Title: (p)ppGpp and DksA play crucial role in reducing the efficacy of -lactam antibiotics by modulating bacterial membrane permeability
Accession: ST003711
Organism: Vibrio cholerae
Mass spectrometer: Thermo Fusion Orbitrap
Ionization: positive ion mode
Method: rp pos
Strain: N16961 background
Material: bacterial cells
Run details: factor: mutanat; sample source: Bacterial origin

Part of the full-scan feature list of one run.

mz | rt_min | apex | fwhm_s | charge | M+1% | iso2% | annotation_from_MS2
166.0864 | 4.50 | 1.6e6 | 7 | 1 | 12 | - | C9H12NO2+
120.0809 | 4.50 | 2.8e5 | 5 | - | - | - | C8H10N+
348.1766 | 4.50 | 4.5e4 | 7 | - | - | - |
479.1873 | 4.53 | 1.2e5 | 5 | - | - | - |
501.1692 | 4.53 | 5.9e4 | 5 | - | - | - |
808.3572 | 4.59 | 9.1e4 | 7 | 1 | 36 | - |
367.6407 | 4.59 | 7.1e4 | 9 | 2 | 35 | - |
404.6822 | 4.59 | 5.0e4 | 7 | - | - | - |
525.1829 | 4.64 | 8.5e4 | 5 | 1 | 23 | - |
648.2724 | 4.73 | 1.2e5 | 5 | - | - | - |
261.1445 | 4.79 | 3.6e5 | 11 | 1 | 11 | - | C11H21N2O5+
354.0789 | 4.82 | 7.1e4 | 7 | - | - | - |
255.0588 | 4.85 | 1.8e5 | 20 | 1 | 12 | - | C8H12N2NaO6+
233.0768 | 4.85 | 7.4e4 | 18 | 1 | 9 | - |
474.1178 | 4.85 | 4.5e4 | 7 | - | - | - |
302.1963 | 4.88 | 3.7e5 | 7 | 1 | 16 | - |
203.1391 | 4.88 | 4.9e4 | 7 | - | - | - |
220.1180 | 4.91 | 3.7e5 | 5 | 1 | 9 | - | pantothenic acid, C9H17NO5 [M+H]+
242.0999 | 4.91 | 2.1e5 | 5 | - | - | - |
209.0422 | 4.94 | 4.6e5 | 5 | - | - | - |
169.0496 | 4.94 | 2.7e5 | 5 | - | - | - |
151.0391 | 4.94 | 5.1e4 | 5 | - | - | - |
231.0241 | 4.94 | 4.0e4 | 7 | - | - | - |
233.1496 | 4.97 | 3.8e4 | 7 | - | - | - |
243.1830 | 5.00 | 1.5e5 | 5 | 2 | 25 | - |
163.9767 | 5.06 | 1.1e5 | 287 | - | - | - |
326.1097 | 5.12 | 3.7e6 | 7 | 1 | 13 | - |
348.0916 | 5.12 | 5.6e5 | 7 | - | - | - |
152.0567 | 5.12 | 1.6e5 | 7 | - | - | - |
327.1068 | 5.12 | 6.4e4 | 7 | - | - | - |
719.3094 | 5.18 | 9.0e5 | 5 | 1 | 32 | 8 |
311.0987 | 5.18 | 4.1e5 | 5 | - | - | - | C12H15N4O6+
534.2771 | 5.18 | 2.2e5 | 5 | 1 | 21 | - | C22H40N5O10+
333.0806 | 5.18 | 1.5e5 | 5 | - | - | - | C12H14N4NaO6+
137.0459 | 5.18 | 3.9e4 | 5 | - | - | - |
229.1547 | 5.24 | 6.6e4 | 9 | - | - | - |
730.2428 | 5.26 | 1.2e5 | 9 | 1 | 33 | - |
365.6251 | 5.26 | 8.5e4 | 7 | 2 | 33 | - |
403.1276 | 5.26 | 4.2e4 | 271 | - | - | - |
221.1698 | 5.29 | 4.8e4 | 5 | - | - | - |
